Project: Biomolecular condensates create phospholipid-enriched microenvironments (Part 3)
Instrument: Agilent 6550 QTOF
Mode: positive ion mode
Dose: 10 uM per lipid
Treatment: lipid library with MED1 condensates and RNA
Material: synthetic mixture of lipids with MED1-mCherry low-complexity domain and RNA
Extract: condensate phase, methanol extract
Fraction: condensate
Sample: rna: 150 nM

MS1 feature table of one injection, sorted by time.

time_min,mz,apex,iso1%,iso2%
18.34,375.215,6.4e3,-,-
18.34,291.229,5.6e3,-,-
18.34,223.095,5.4e3,-,-
18.34,219.936,3.7e3,-,-
18.34,141.065,2.9e3,-,-
18.34,296.107,2.4e3,-,-
18.34,258.209,2.4e3,-,-
18.34,294.952,2.2e3,-,-
18.34,172.980,2.0e3,-,-
18.35,351.078,3.1e4,-,-
18.35,253.142,4.6e3,-,-
18.35,251.199,2.7e3,-,-
18.35,300.254,2.7e3,-,-
18.35,314.263,2.7e3,-,-
18.35,326.230,2.2e3,-,-
18.35,270.250,2.0e3,-,-
18.35,457.361,1.8e3,-,-
18.37,209.117,6.3e3,-,-
18.37,333.185,6.0e3,-,-
18.37,341.243,4.2e3,-,-
18.37,339.229,4.0e3,-,-
18.37,225.146,3.9e3,-,-
18.37,554.992,3.3e3,-,-
18.37,217.105,3.2e3,-,-
18.37,301.238,2.7e3,-,-
18.37,414.273,2.5e3,-,-
18.37,370.332,1.9e3,-,-
18.37,124.086,1.9e3,-,-
18.39,195.065,4.1e3,-,-
18.39,392.289,2.6e3,-,-
18.39,256.234,2.0e3,-,-
18.39,397.373,1.9e3,-,-
18.40,674.120,6.7e3,-,-
18.40,281.172,5.9e3,-,-
18.40,369.309,5.1e3,-,-
18.40,195.102,4.5e3,-,-
18.40,709.114,2.8e3,-,-
18.42,237.145,5.5e3,-,-
18.42,251.162,5.2e3,-,-
18.42,299.236,5.2e3,-,-
18.42,371.196,2.5e3,-,-
18.42,292.230,2.3e3,-,-
18.42,210.117,2.3e3,-,-
18.42,289.176,1.7e3,-,-
18.43,285.216,5.6e3,-,-
18.43,385.304,5.2e3,-,-
18.43,312.227,4.3e3,-,-
18.43,154.049,2.7e3,-,-
18.43,662.938,2.0e3,-,-
18.43,303.156,2.0e3,-,-
18.43,286.273,1.7e3,-,-
18.45,335.127,5.0e3,-,-
18.45,255.123,2.8e3,-,-
18.45,227.089,2.4e3,-,-
18.45,427.387,2.4e3,-,-
18.45,239.200,2.0e3,-,-
18.45,123.081,2.0e3,-,-
18.45,676.949,1.9e3,-,-
18.47,211.095,4.0e3,-,-
18.47,349.163,2.7e3,-,-
18.47,197.118,2.6e3,-,-
18.47,297.206,2.5e3,-,-
18.47,339.327,2.3e3,-,-
18.47,347.291,1.8e3,-,-
18.48,81.031,1.5e4,-,-
18.48,336.237,8.4e3,-,-
18.48,225.132,6.1e3,-,-
18.48,267.158,4.8e3,-,-
18.48,263.164,4.4e3,-,-
18.48,357.204,3.9e3,-,-
18.48,331.188,3.4e3,-,-
18.48,169.123,2.9e3,-,-
18.48,257.179,2.9e3,-,-
18.48,182.080,2.8e3,-,-
18.48,347.255,2.6e3,-,-
18.48,214.187,2.5e3,-,-
18.48,180.102,1.7e3,-,-
18.50,355.294,6.6e3,-,-
18.50,229.144,3.1e3,-,-
18.50,276.171,2.6e3,-,-
18.50,242.219,1.8e3,-,-
18.52,238.147,3.2e3,-,-
18.52,225.185,2.8e3,-,-
18.52,197.080,2.3e3,-,-
18.52,414.120,2.0e3,-,-
18.53,341.277,6.2e3,-,-
18.53,239.128,5.9e3,-,-
18.53,923.013,5.1e3,-,-
18.53,208.134,3.4e3,-,-
18.53,219.139,2.7e3,-,-
18.53,356.311,2.5e3,-,-
18.53,314.274,2.3e3,-,-
18.53,401.211,2.1e3,-,-
18.53,183.064,2.0e3,-,-
18.53,411.391,1.8e3,-,-
18.55,333.169,9.1e3,-,-
18.55,343.291,3.8e3,-,-
18.55,343.229,3.4e3,-,-
18.55,273.177,2.8e3,-,-
18.55,247.131,2.7e3,-,-
18.55,387.322,2.6e3,-,-
18.55,400.253,1.8e3,-,-
18.57,299.233,5.4e3,-,-
18.57,443.343,2.9e3,-,-
18.57,280.162,2.9e3,-,-
18.57,219.175,2.6e3,-,-
18.57,401.301,2.5e3,-,-
18.57,384.339,2.1e3,-,-
18.57,394.301,2.0e3,-,-
18.57,345.204,1.9e3,-,-
18.58,673.117,2.5e4,-,-
18.58,279.200,9.5e3,-,-
18.58,265.179,5.8e3,-,-
18.58,185.155,5.7e3,-,-
18.58,421.331,3.8e3,-,-
18.58,229.180,3.2e3,-,-
18.58,232.155,3.2e3,-,-
18.58,181.085,3.1e3,-,-
18.58,167.107,3.0e3,-,-
18.58,141.113,2.8e3,-,-
18.58,276.158,2.7e3,-,-
18.58,309.240,2.6e3,-,-
18.58,429.329,2.6e3,-,-
18.58,281.248,2.5e3,-,-
18.58,362.945,2.1e3,-,-
18.58,279.269,2.1e3,-,-
18.58,241.106,2.1e3,-,-
18.58,284.295,2.1e3,-,-
18.60,176.140,1.1e4,-,-
18.60,239.163,3.7e3,-,-
18.60,318.915,3.7e3,-,-
18.60,301.238,3.3e3,-,-
18.60,369.345,2.9e3,-,-
18.60,425.372,2.8e3,-,-
18.60,211.171,2.7e3,-,-
18.60,317.207,2.3e3,-,-
18.60,401.264,2.1e3,-,-
18.62,385.235,6.4e3,-,-
18.62,357.275,4.9e3,-,-
18.62,309.170,3.9e3,-,-
18.62,355.324,3.4e3,-,-
18.62,137.060,3.0e3,-,-
18.62,217.105,2.9e3,-,-
18.62,314.269,2.8e3,-,-
18.62,223.169,2.7e3,-,-
18.63,122.097,9.5e3,-,-
18.63,225.146,4.6e3,-,-
18.63,372.317,3.3e3,-,-
18.63,357.310,3.2e3,-,-
18.63,199.134,3.0e3,-,-
18.63,183.102,2.5e3,-,-
18.63,328.285,2.5e3,-,-
18.63,272.225,2.5e3,-,-
18.63,284.227,2.1e3,-,-
18.65,376.211,1.2e4,32,-
18.65,349.197,6.8e3,-,-
18.65,367.224,4.8e3,-,-
18.65,358.224,3.4e3,-,-
18.65,281.210,3.0e3,-,-
18.65,658.964,2.9e3,-,-
18.65,296.206,2.7e3,-,-
18.65,305.170,2.7e3,-,-
18.65,441.404,2.3e3,-,-
18.65,308.226,2.0e3,-,-
18.65,181.051,1.8e3,-,-
18.67,119.087,9.8e3,-,-
18.67,209.190,4.3e3,-,-
18.67,273.208,2.6e3,-,-
18.67,675.121,2.3e3,-,-
18.67,139.120,2.0e3,-,-
18.67,653.140,1.9e3,-,-
18.67,366.918,1.8e3,-,-
18.67,308.190,1.7e3,-,-
18.68,352.256,1.0e4,-,-
18.68,223.206,9.0e3,-,-
18.68,383.326,5.3e3,-,-
18.68,687.132,3.4e3,-,-
18.68,267.122,2.7e3,-,-
18.68,141.091,2.7e3,-,-
18.68,266.212,2.6e3,-,-
18.68,373.307,2.4e3,-,-
18.68,124.085,2.3e3,-,-
18.68,238.225,1.9e3,-,-
18.68,415.353,1.8e3,-,-
18.70,333.171,9.6e3,24,-
18.70,129.102,4.9e3,-,-
18.70,285.216,4.7e3,-,-
18.70,218.140,3.4e3,-,-
18.70,386.269,3.1e3,-,-
18.70,253.216,2.5e3,-,-
18.70,383.359,2.4e3,-,-
18.70,427.387,2.2e3,-,-
18.70,155.071,1.8e3,-,-
18.72,235.170,7.2e3,-,-
18.72,223.131,5.5e3,-,-
18.72,88.076,4.8e3,-,-
18.72,194.118,4.1e3,-,-
18.72,339.039,3.1e3,-,-
18.72,441.369,3.0e3,-,-
18.72,213.113,2.5e3,-,-
